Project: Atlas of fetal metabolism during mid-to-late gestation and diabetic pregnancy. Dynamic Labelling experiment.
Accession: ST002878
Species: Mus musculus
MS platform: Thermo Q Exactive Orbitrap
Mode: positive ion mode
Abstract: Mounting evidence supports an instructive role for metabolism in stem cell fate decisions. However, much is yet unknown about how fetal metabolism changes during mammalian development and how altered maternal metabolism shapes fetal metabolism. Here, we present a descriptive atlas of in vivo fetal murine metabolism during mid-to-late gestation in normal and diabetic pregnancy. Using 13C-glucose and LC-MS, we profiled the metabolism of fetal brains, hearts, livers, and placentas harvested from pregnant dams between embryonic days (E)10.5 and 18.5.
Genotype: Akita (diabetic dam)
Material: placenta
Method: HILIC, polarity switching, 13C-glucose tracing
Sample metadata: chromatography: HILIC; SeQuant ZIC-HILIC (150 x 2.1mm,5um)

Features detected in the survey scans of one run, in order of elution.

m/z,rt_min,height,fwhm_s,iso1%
251.942,6.59,3.0e4,13,-
328.861,6.59,2.6e4,13,-
112.108,6.59,2.6e4,29,-
110.075,6.59,2.5e4,13,-
249.036,6.59,2.4e4,19,-
138.055,6.59,2.2e4,32,-
139.123,6.59,1.1e4,26,-
127.050,6.59,8.5e3,26,-
126.091,6.59,8.3e3,26,-
122.060,6.59,8.3e3,29,-
332.160,6.59,7.0e3,19,-
172.133,6.65,3.3e4,38,-
91.054,6.65,2.8e4,29,-
112.116,6.65,2.7e4,35,-
144.065,6.65,1.9e4,29,-
137.045,6.65,1.5e4,23,-
204.086,6.65,1.3e4,23,-
338.805,6.65,1.3e4,13,-
218.865,6.65,1.0e4,13,-
170.117,6.65,9.4e3,26,-
219.174,6.65,8.8e3,13,-
139.111,6.65,8.3e3,23,-
240.141,6.65,6.9e3,29,-
108.081,6.65,6.2e3,16,-
408.006,6.70,5.7e4,13,-
132.102,6.70,5.5e4,35,-
174.112,6.70,2.5e4,13,-
223.080,6.70,2.5e4,19,-
272.976,6.70,2.4e4,10,-
354.778,6.70,2.3e4,26,-
282.838,6.70,1.9e4,19,-
153.091,6.70,9.2e3,29,-
96.089,6.70,8.7e3,16,-
314.145,6.70,7.8e3,26,-
139.075,6.70,7.5e3,13,-
111.081,6.70,7.3e3,23,-
162.106,6.75,6.5e4,13,-
118.091,6.75,6.3e4,26,-
116.034,6.75,6.2e4,10,-
130.044,6.75,5.8e4,13,-
118.082,6.75,5.7e4,20,-
156.042,6.75,5.5e4,35,-
158.117,6.75,5.3e4,35,-
171.016,6.75,4.6e4,16,-
192.998,6.75,4.4e4,10,-
249.053,6.75,4.2e4,10,-
120.090,6.75,3.5e4,26,-
248.148,6.75,3.3e4,26,-
119.083,6.75,3.2e4,29,-
212.087,6.75,2.7e4,26,-
400.242,6.75,1.4e4,32,-
112.117,6.75,1.3e4,29,-
120.081,6.75,1.2e4,23,-
274.186,6.75,1.1e4,16,-
245.149,6.75,7.4e3,13,-
213.123,6.75,6.9e3,19,-
131.047,6.81,7.3e4,25,-
114.055,6.81,6.9e4,19,-
434.074,6.81,5.7e4,13,-
260.943,6.81,5.2e4,13,-
152.031,6.81,4.9e4,19,-
102.074,6.81,4.8e4,19,-
244.969,6.81,4.4e4,13,-
92.061,6.81,4.1e4,10,-
155.042,6.81,3.9e4,16,-
168.005,6.81,3.0e4,16,-
724.051,6.81,2.3e4,13,-
112.039,6.81,2.3e4,19,-
252.143,6.81,2.1e4,19,-
158.165,6.81,1.6e4,29,-
142.086,6.81,1.5e4,32,-
263.073,6.81,1.1e4,19,-
109.076,6.81,1.1e4,23,-
195.122,6.81,1.0e4,26,-
130.054,6.87,8.5e4,22,-
386.044,6.87,7.4e4,19,-
686.095,6.87,6.9e4,22,-
209.068,6.87,6.9e4,25,-
73.790,6.87,6.9e4,13,-
542.066,6.87,6.7e4,16,-
151.047,6.87,6.4e4,19,-
174.087,6.87,6.2e4,19,-
147.081,6.87,5.6e4,19,-
214.098,6.87,4.4e4,41,-
212.084,6.87,4.2e4,26,-
740.025,6.87,3.4e4,19,-
524.056,6.87,3.4e4,13,-
428.035,6.87,3.1e4,19,-
219.133,6.87,3.1e4,16,-
103.078,6.87,2.6e4,19,-
191.040,6.87,2.2e4,16,-
225.046,6.87,1.5e4,16,-
107.070,6.87,1.5e4,29,-
89.060,6.87,1.1e4,29,-
235.080,6.87,1.0e4,13,-
151.096,6.87,9.0e3,29,-
123.117,6.87,8.0e3,29,-
92.017,6.91,6.9e4,15,-
270.063,6.91,6.5e4,13,-
219.026,6.91,5.6e4,35,-
401.212,6.91,2.6e4,16,-
118.065,6.91,2.3e4,38,-
215.094,6.91,2.3e4,19,-
147.087,6.91,1.5e4,13,-
125.096,6.91,9.8e3,26,-
172.152,6.91,9.6e3,26,-
346.045,6.96,7.0e4,12,-
190.070,6.96,4.9e4,9,-
250.149,6.96,3.3e4,13,-
172.116,6.96,3.1e4,38,-
146.165,6.96,2.5e4,35,-
230.921,7.02,4.7e4,15,-
86.095,7.02,4.2e4,15,-
446.157,7.07,8.0e4,22,-
361.086,7.07,7.8e4,22,-
283.109,7.07,6.1e4,25,-
484.113,7.07,4.6e4,18,-
245.953,7.07,4.4e4,12,-
71.073,7.07,4.4e4,19,-
491.177,7.07,3.8e4,19,-
73.790,7.07,2.1e4,15,-
132.090,7.12,7.7e4,22,-
72.056,7.12,6.1e4,12,-
214.947,7.12,4.2e4,19,-
400.037,7.12,3.5e4,19,-
130.159,7.12,3.3e4,66,-
87.079,7.17,8.8e4,18,-
221.018,7.17,8.7e4,19,-
105.110,7.17,7.0e4,19,-
290.032,7.17,6.9e4,15,-
152.021,7.17,5.1e4,15,-
98.984,7.17,3.8e4,28,-
627.171,7.17,3.8e4,22,-
178.122,7.17,3.0e4,177,-
306.006,7.22,7.9e4,18,-
471.102,7.22,7.2e4,13,-
336.086,7.22,6.6e4,19,-
272.045,7.22,3.5e4,15,-
295.101,7.27,6.2e4,34,-
230.106,7.27,5.0e4,12,-
245.112,7.27,4.6e4,22,-
463.163,7.27,3.1e4,9,-
217.129,7.32,9.0e4,16,-
330.138,7.32,7.2e4,37,-
441.182,7.32,5.4e4,22,-
209.956,7.32,4.9e4,9,-
203.048,7.32,4.8e4,12,-
252.063,7.32,4.7e4,9,-
335.093,7.32,4.3e4,16,-
177.123,7.32,3.5e4,16,-
74.024,7.38,7.3e4,12,-
193.982,7.38,7.1e4,12,-
86.097,7.38,6.5e4,19,-
176.055,7.38,6.1e4,13,-
158.044,7.38,5.3e4,13,-
242.089,7.38,3.7e4,12,-
171.076,7.38,3.1e4,13,-
266.122,7.38,2.8e4,16,-
425.042,7.38,2.8e4,25,-
232.040,7.38,1.8e4,35,-
198.036,7.38,1.5e4,22,-
462.179,7.38,1.5e4,13,-
80.050,7.38,1.1e4,183,-
162.955,7.43,8.7e4,22,-
483.109,7.43,7.2e4,22,-
254.018,7.43,6.7e4,22,-
157.080,7.43,5.2e4,35,-
412.111,7.43,4.6e4,22,-
184.089,7.43,4.2e4,26,-
160.967,7.43,3.9e4,38,-
227.113,7.43,3.4e4,13,-
300.005,7.43,3.3e4,32,-
146.165,7.43,3.0e4,62,-
276.000,7.43,2.9e4,19,-
260.026,7.43,2.2e4,16,-
195.002,7.43,2.1e4,35,-
291.974,7.43,2.1e4,12,-
141.113,7.43,1.9e4,281,-
345.104,7.43,1.9e4,16,-
259.984,7.43,1.3e4,16,-
198.052,7.48,7.8e4,22,-
297.033,7.48,6.8e4,16,-
212.105,7.48,3.8e4,26,-
384.113,7.48,3.5e4,13,-
313.007,7.48,2.5e4,10,-
334.989,7.48,2.0e4,22,-
467.135,7.48,1.9e4,13,-
198.123,7.48,1.8e4,26,-
250.064,7.48,1.7e4,22,-
128.082,7.48,1.5e4,13,-
72.081,7.48,1.1e4,63,-
98.981,7.48,8.8e3,16,-
433.115,7.54,7.9e4,22,-
461.137,7.54,6.0e4,32,23
98.984,7.54,5.5e4,16,-
100.022,7.54,4.5e4,13,-
212.084,7.54,4.2e4,29,-
112.108,7.54,2.6e4,72,-
158.165,7.54,1.6e4,66,-
244.165,7.54,1.6e4,39,-
358.105,7.54,1.5e4,13,-
790.722,7.54,1.3e4,16,-
166.062,7.54,1.1e4,19,-
271.142,7.54,8.7e3,22,-
417.141,7.59,8.4e4,22,12
146.982,7.59,6.3e4,26,-
389.119,7.59,5.8e4,16,-
106.086,7.59,5.1e4,22,-
184.086,7.59,4.7e4,26,-
184.057,7.59,3.3e4,13,-
138.054,7.59,3.3e4,19,-
244.010,7.59,3.3e4,22,-
405.093,7.59,2.8e4,16,-
284.031,7.59,2.6e4,29,-
856.451,7.59,2.4e4,16,-
184.099,7.59,2.3e4,22,-
427.104,7.59,2.2e4,19,-
128.070,7.59,2.1e4,49,-
184.092,7.59,1.9e4,19,-
168.963,7.59,1.8e4,26,-
340.027,7.59,1.3e4,22,-
111.075,7.59,1.3e4,59,-
158.081,7.59,1.2e4,162,-
315.157,7.59,1.0e4,13,-
73.065,7.59,1.0e4,29,-
121.966,7.59,9.5e3,248,-
96.089,7.59,9.5e3,230,-
156.102,7.59,9.4e3,231,-
155.070,7.59,9.3e3,387,-
536.163,7.59,7.4e3,29,-
178.008,7.64,8.7e4,16,-
374.094,7.64,8.5e4,19,-
361.073,7.64,4.7e4,13,-
199.990,7.64,4.1e4,13,-
272.171,7.64,3.0e4,29,-
276.047,7.64,2.5e4,19,-
790.801,7.64,2.0e4,32,-
482.196,7.64,1.8e4,16,-
504.177,7.64,1.7e4,13,-
673.348,7.64,1.6e4,26,-
263.049,7.64,1.5e4,19,-
284.003,7.64,1.1e4,19,-
177.054,7.64,7.9e3,16,-
101.060,7.70,8.2e4,19,-
228.036,7.70,6.1e4,29,-
358.121,7.70,5.8e4,19,14
173.021,7.70,5.5e4,23,-
161.128,7.70,2.2e4,20,-
205.081,7.70,2.2e4,23,-
140.010,7.70,1.9e4,27,-
268.029,7.70,1.7e4,23,-
338.181,7.70,1.6e4,22,-
112.109,7.70,1.5e4,16,-
164.091,7.70,1.5e4,19,-
310.112,7.70,1.5e4,20,-
131.081,7.70,1.0e4,13,-
115.087,7.75,5.5e4,19,-
260.073,7.75,4.8e4,19,-
114.055,7.75,4.2e4,19,-
238.091,7.75,3.8e4,19,-
409.171,7.75,2.7e4,16,-
319.015,7.75,2.7e4,20,-
335.062,7.75,2.7e4,26,-
133.097,7.75,2.2e4,16,-
141.065,7.75,2.1e4,22,-
361.182,7.75,2.0e4,16,-
116.143,7.75,1.9e4,20,-
220.066,7.75,1.8e4,13,-
130.097,7.75,1.7e4,13,-
177.100,7.75,1.3e4,13,-
241.030,7.75,1.3e4,19,-
70.066,7.75,1.3e4,16,-
178.059,7.75,1.2e4,39,-
146.925,7.75,8.5e3,33,-
168.946,7.75,8.3e3,20,-
97.076,7.75,6.9e3,13,-
181.058,7.75,6.9e3,13,-
560.077,7.80,7.3e4,20,-
190.025,7.80,6.3e4,13,-
205.999,7.80,3.6e4,16,-
175.107,7.80,3.6e4,20,-
191.066,7.80,3.3e4,20,-
401.112,7.80,3.0e4,13,-
135.022,7.80,2.6e4,13,-
270.099,7.80,2.0e4,17,-
212.007,7.80,1.9e4,13,-
360.059,7.80,1.6e4,17,-
549.050,7.80,1.6e4,13,-
145.060,7.80,1.5e4,33,-
417.086,7.80,1.5e4,13,-
255.064,7.80,1.5e4,20,-
546.200,7.80,1.4e4,43,-
250.891,7.80,1.2e4,17,-
888.643,7.80,5.9e3,43,-
533.076,7.86,6.9e4,13,-
203.113,7.86,6.1e4,13,-
445.163,7.86,6.0e4,36,-
378.070,7.86,3.4e4,17,-
363.135,7.86,3.4e4,17,-
163.060,7.86,3.1e4,30,-
264.039,7.86,3.0e4,17,-
527.068,7.86,2.4e4,17,-
245.060,7.86,1.7e4,17,-
120.102,7.86,1.7e4,120,-
308.063,7.86,1.4e4,13,-
234.917,7.86,1.4e4,17,-
260.052,7.86,1.2e4,17,-
431.071,7.86,1.2e4,13,-
331.044,7.86,9.1e3,17,-
276.166,7.91,5.8e4,34,-
97.029,7.91,5.1e4,24,-
100.051,7.91,4.6e4,17,-
189.098,7.91,3.4e4,17,-
347.024,7.91,3.3e4,20,-
282.117,7.91,3.2e4,20,-
73.040,7.91,2.4e4,14,-
284.052,7.91,2.3e4,14,-
304.099,7.91,2.0e4,13,-
72.056,7.91,2.0e4,14,-
213.015,7.91,1.8e4,17,-
320.073,7.91,1.0e4,17,-
212.032,7.91,9.5e3,24,-
568.182,7.97,8.4e4,33,21
216.014,7.97,8.1e4,17,-
118.065,7.97,5.8e4,17,-
136.048,7.97,3.5e4,17,-
229.087,7.97,3.5e4,17,-
134.081,7.97,3.3e4,24,-
234.024,7.97,2.8e4,17,-
237.996,7.97,2.8e4,14,-
118.088,7.97,2.6e4,27,-
152.022,7.97,2.4e4,17,-
263.073,7.97,2.2e4,36,-
164.116,7.97,1.4e4,49,-
74.097,7.97,1.1e4,124,-
374.120,7.97,1.0e4,17,-
119.084,7.97,8.6e3,33,-
117.074,7.97,6.5e3,33,-
405.008,8.03,8.1e4,20,-
652.050,8.03,8.1e4,14,-
144.065,8.03,6.5e4,20,-
217.081,8.03,6.0e4,20,-
450.156,8.03,5.9e4,17,-
235.092,8.03,4.7e4,20,-
168.065,8.03,4.4e4,20,-
239.031,8.03,4.1e4,17,-
123.044,8.03,3.3e4,20,-
193.094,8.03,3.2e4,33,-
576.191,8.03,2.9e4,20,-
112.115,8.03,2.6e4,165,-
112.116,8.03,2.6e4,207,-
584.156,8.03,2.5e4,33,29
126.055,8.03,2.5e4,24,-
426.989,8.03,2.0e4,17,-
668.024,8.03,1.9e4,17,-
257.074,8.03,1.9e4,17,-
246.079,8.03,1.9e4,20,-
614.106,8.03,1.8e4,17,-
422.034,8.03,1.7e4,14,-
428.174,8.03,1.5e4,14,-
367.120,8.03,1.5e4,17,-
122.096,8.03,1.4e4,347,-
96.045,8.03,1.2e4,24,-
625.113,8.03,1.2e4,14,-
207.096,8.03,1.2e4,14,-
187.071,8.03,7.8e3,30,-
121.101,8.03,7.7e3,123,-
111.044,8.03,7.6e3,205,-
360.149,8.09,6.8e4,27,24
284.171,8.09,5.8e4,17,-
248.160,8.09,4.3e4,24,-
771.087,8.09,3.7e4,13,-
293.083,8.09,3.3e4,17,-
223.945,8.09,2.1e4,17,-
637.134,8.09,1.9e4,17,-
144.993,8.09,1.6e4,50,-
210.106,8.09,1.1e4,17,-
205.126,8.09,1.1e4,20,-
120.081,8.09,7.6e3,47,-
102.055,8.14,8.7e4,23,-
749.105,8.14,6.4e4,17,22
172.071,8.14,5.4e4,20,-
164.073,8.14,4.8e4,13,-
207.972,8.14,4.8e4,17,-
201.964,8.14,3.1e4,30,-
221.076,8.14,2.2e4,20,-
180.087,8.14,2.1e4,30,-
241.985,8.14,1.0e4,30,-
167.979,8.14,9.8e3,23,-
190.118,8.14,7.7e3,17,-
179.982,8.20,7.0e4,20,-
130.159,8.20,5.4e4,26,-
182.057,8.20,5.0e4,13,-
325.112,8.20,4.0e4,30,-
348.990,8.20,3.0e4,26,-
799.136,8.20,1.9e4,37,-
364.993,8.20,1.6e4,17,-
546.026,8.20,1.6e4,13,-
610.230,8.20,1.1e4,13,-
272.088,8.20,9.2e3,20,-
